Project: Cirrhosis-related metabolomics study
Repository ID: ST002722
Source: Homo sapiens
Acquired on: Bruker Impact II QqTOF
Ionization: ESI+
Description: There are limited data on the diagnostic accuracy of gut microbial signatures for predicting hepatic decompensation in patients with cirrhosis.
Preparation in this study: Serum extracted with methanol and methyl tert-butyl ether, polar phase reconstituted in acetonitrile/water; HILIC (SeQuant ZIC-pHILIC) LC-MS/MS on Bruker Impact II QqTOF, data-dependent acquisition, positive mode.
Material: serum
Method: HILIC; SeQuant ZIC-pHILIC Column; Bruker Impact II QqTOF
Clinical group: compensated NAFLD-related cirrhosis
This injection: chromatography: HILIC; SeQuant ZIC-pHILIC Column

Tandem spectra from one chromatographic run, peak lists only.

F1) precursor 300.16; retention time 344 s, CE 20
ProductMz: 86.10,132.11,84.05
Abund: 1000,750,274

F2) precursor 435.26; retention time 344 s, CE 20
ProductMz: 337.28,155.02,266.29,339.30,417.25,95.09,419.27,173.03,263.24,98.99
Abund: 1000,878,716,462,386,368,355,284,271,269

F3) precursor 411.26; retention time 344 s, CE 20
ProductMz: 155.01,313.28,393.25
Abund: 1000,849,518

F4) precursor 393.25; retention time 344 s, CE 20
ProductMz: 155.02
Abund: 1000

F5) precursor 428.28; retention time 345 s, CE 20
ProductMz: 313.28,393.25,155.02,314.28,394.25,98.99,95.09,239.24,71.09,173.03,311.26,85.11,395.25,391.23,109.11
Abund: 1000,817,562,204,141,114,111,93,71,69,69,50,37,37,36

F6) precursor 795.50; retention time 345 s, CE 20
ProductMz: 496.35,497.35,89.06,498.36,133.09,147.11
Abund: 1000,315,66,49,32,29

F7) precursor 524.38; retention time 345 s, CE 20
ProductMz: 184.08,524.38,104.11,522.36,185.08,506.37,105.11,86.10
Abund: 1000,755,612,265,53,40,34,27

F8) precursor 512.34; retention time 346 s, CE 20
ProductMz: 510.36,104.11,184.08,512.34,510.40,105.11,509.39,86.10,492.35,185.08,494.33,258.12
Abund: 1000,836,674,373,216,51,50,48,46,36,22,20

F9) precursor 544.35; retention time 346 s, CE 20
ProductMz: 544.35,184.08,104.11,542.33,526.34,105.12,185.08,86.10,528.35,258.12
Abund: 1000,681,657,60,46,39,35,25,21,14

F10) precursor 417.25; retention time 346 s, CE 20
ProductMz: 155.02
Abund: 1000

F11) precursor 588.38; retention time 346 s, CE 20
ProductMz: 568.35,184.08,586.36,104.11,588.38,357.29,569.35,570.37
Abund: 1000,757,718,717,707,410,365,300

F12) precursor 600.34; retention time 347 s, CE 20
ProductMz: 341.31,583.33,342.32,600.34,104.11,598.32,155.02,582.33,584.34,564.31
Abund: 1000,315,223,161,147,145,120,120,119,115

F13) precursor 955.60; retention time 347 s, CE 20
ProductMz: 496.35,524.38,497.35,522.36,520.35,525.38,521.35,498.35,523.37,544.35
Abund: 1000,320,229,203,147,75,51,46,44,30

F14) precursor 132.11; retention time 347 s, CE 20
ProductMz: 73.07
Abund: 1000

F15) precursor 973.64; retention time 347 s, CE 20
ProductMz: 496.35,497.35,524.38,520.35,522.36,482.37,523.36,525.39,973.64,494.33,498.36,482.34,536.34
Abund: 1000,221,158,102,86,37,36,33,33,30,29,24,22

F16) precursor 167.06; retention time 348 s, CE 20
ProductMz: 167.06,110.04
Abund: 1000,862

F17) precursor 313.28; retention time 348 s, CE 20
ProductMz: 313.28
Abund: 1000

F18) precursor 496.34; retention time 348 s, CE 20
ProductMz: 184.08,496.35,104.11,185.08,478.34,105.11,86.10
Abund: 1000,672,536,49,43,25,24

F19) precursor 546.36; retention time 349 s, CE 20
ProductMz: 544.35,184.08,104.11,546.36,185.08,86.10,105.11,526.34,528.35,258.12
Abund: 1000,834,830,708,51,43,41,40,35,22

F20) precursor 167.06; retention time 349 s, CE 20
ProductMz: 167.06,110.04
Abund: 1000,992

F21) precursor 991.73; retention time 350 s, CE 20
ProductMz: 991.68,496.35,989.67,497.35,599.45,184.08,104.11,498.35
Abund: 1000,125,55,33,13,12,7,7

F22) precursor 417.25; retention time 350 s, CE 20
ProductMz: 155.02
Abund: 1000

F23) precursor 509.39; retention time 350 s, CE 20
ProductMz: 104.11,184.08,509.39,105.12,86.10,492.35,509.35,125.00,185.08,507.37
Abund: 1000,548,188,50,45,38,31,30,30,20

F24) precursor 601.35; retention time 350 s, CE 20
ProductMz: 341.31,583.33,342.32,582.33
Abund: 1000,307,226,113

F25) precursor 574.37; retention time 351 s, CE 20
ProductMz: 104.11,574.38,572.38,184.08,313.28,574.32
Abund: 1000,998,976,972,607,396

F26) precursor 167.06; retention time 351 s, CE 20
ProductMz: 167.06,110.04,124.06
Abund: 1000,454,300

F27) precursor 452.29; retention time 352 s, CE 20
ProductMz: 337.28,155.02,417.25,339.30,313.28,263.24,419.26,338.28,98.99,173.03,418.25,95.09,245.23,314.28,81.07,436.29,340.30,109.11,420.27,265.26,264.25,123.12
Abund: 1000,741,614,478,441,383,350,245,243,211,159,132,114,106,106,98,93,91,90,89,79,75

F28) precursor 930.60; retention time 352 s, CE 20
ProductMz: 496.35,497.35,524.38,522.36,498.35,520.35,494.33,525.39,523.37
Abund: 1000,254,111,60,51,43,23,22,22

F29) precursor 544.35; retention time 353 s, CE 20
ProductMz: 544.35,184.08,104.11,542.34,526.34,86.10,185.08,105.11,258.12,528.35,527.34
Abund: 1000,638,588,52,40,37,34,32,32,19,13

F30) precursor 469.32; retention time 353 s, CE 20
ProductMz: 184.08,104.11,469.32,450.31,185.08,86.10,285.25,105.11,393.25,258.11,125.00
Abund: 1000,872,360,92,75,51,38,35,32,25,25

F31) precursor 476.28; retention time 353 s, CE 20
ProductMz: 287.24,173.03,361.28,98.99,337.28,269.23,363.30,104.11,459.26,155.01,441.24,203.19,289.26,339.29,189.17,109.11,362.29,95.09,86.10,121.11,184.08
Abund: 1000,736,730,690,661,618,613,548,516,418,413,369,338,295,284,269,256,250,233,233,222

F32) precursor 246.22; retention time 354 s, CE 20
ProductMz: 246.21
Abund: 1000

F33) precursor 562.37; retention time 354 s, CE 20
ProductMz: 542.33,104.11,184.08,544.35,562.36,560.34,543.34,545.35,546.36
Abund: 1000,894,761,714,398,382,345,232,95

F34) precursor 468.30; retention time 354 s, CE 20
ProductMz: 468.32,184.08,104.11,450.31,185.08,105.12,86.10,285.25,466.34,451.31,125.01
Abund: 1000,589,585,46,36,32,31,24,20,15,13

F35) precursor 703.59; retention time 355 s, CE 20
ProductMz: 184.08,703.58,701.57,185.08,133.09,89.06
Abund: 1000,384,91,39,29,24

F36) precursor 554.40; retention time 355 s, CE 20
ProductMz: 496.35,497.35,184.08,104.11,552.40
Abund: 1000,369,276,258,156

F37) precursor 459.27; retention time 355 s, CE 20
ProductMz: 155.02,422.28,342.31
Abund: 1000,997,985

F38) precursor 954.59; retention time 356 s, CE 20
ProductMz: 496.35,497.35,524.38,520.35,522.36,498.35,525.38,521.35,523.37,494.33,544.35
Abund: 1000,344,246,207,194,60,50,49,43,33,26

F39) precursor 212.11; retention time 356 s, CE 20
ProductMz: 125.08,195.08
Abund: 1000,531

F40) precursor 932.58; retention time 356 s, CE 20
ProductMz: 496.35,497.35,524.38,522.37,498.35,520.35,525.38
Abund: 1000,293,156,59,49,38,37

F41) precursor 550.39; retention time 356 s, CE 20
ProductMz: 548.38,104.11,184.08,550.39,496.35,547.37
Abund: 1000,900,844,632,616,274

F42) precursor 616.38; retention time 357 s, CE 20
ProductMz: 616.38,616.35,341.31
Abund: 1000,712,621

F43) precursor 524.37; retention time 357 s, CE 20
ProductMz: 184.08,524.38,104.11,522.36,185.08,506.37,105.11,86.10
Abund: 1000,804,668,283,54,42,34,29

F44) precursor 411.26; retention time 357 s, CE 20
ProductMz: 313.28,155.02,393.25,98.99
Abund: 1000,720,614,399

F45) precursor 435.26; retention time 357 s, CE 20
ProductMz: 155.02,337.28,263.24,419.26,339.30,417.25
Abund: 1000,989,463,382,347,280

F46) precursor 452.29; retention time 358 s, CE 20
ProductMz: 337.28,155.02,417.25,339.30,263.24,419.26,313.28,98.99,338.28,173.03,95.09,418.25,245.23,265.26,264.25,109.11,340.30,81.07,420.27,123.12,421.28,135.12
Abund: 1000,626,589,390,368,291,266,196,196,148,115,114,95,86,83,76,72,70,70,68,65,55

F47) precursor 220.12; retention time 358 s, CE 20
ProductMz: 90.06
Abund: 1000

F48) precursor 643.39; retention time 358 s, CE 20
ProductMz: 432.32,450.33,626.36,415.33,399.33,417.34,643.39,381.32
Abund: 1000,799,571,481,352,305,268,227

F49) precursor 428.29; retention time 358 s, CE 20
ProductMz: 313.28,393.25,155.02,314.28,394.25,239.24,98.99,173.03,71.09,311.27,85.11,391.23,95.09,109.11,83.09,81.07
Abund: 1000,782,479,206,187,117,106,99,96,78,64,62,60,52,42,34

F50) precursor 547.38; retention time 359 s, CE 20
ProductMz: 184.08,104.11,545.35,547.37,544.35,185.08,105.11,528.35,86.10,527.34
Abund: 1000,819,541,452,236,98,81,65,58,42

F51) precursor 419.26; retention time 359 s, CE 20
ProductMz: 155.02
Abund: 1000

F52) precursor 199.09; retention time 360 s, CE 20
ProductMz: 171.09,156.07
Abund: 1000,687

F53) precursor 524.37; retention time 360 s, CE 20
ProductMz: 184.08,524.38,104.11,522.36,185.08,506.37,105.11,86.10
Abund: 1000,779,642,270,55,42,38,26

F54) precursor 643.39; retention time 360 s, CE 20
ProductMz: 432.32,450.33,626.36,433.32,451.34,643.39,415.33,399.33
Abund: 1000,524,416,316,258,246,238,187

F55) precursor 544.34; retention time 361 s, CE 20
ProductMz: 544.35,104.11,184.08,542.33,105.11,526.34,185.08,86.10,331.23,258.12,528.35
Abund: 1000,690,670,48,46,42,39,31,22,21,18

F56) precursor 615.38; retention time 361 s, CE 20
ProductMz: 385.32,403.33
Abund: 1000,550

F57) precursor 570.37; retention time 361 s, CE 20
ProductMz: 568.35,184.08,104.11,570.36
Abund: 1000,703,663,628

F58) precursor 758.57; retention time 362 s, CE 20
ProductMz: 184.08,758.58
Abund: 1000,1000

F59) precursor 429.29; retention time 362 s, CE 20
ProductMz: 313.28,393.25,155.02,314.28,394.25,98.99,95.09,239.24,173.03,71.09,85.11,109.11,81.07,97.11,83.09
Abund: 1000,889,441,202,192,104,80,76,72,69,63,48,46,46,45

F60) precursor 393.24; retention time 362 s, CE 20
ProductMz: 155.02
Abund: 1000
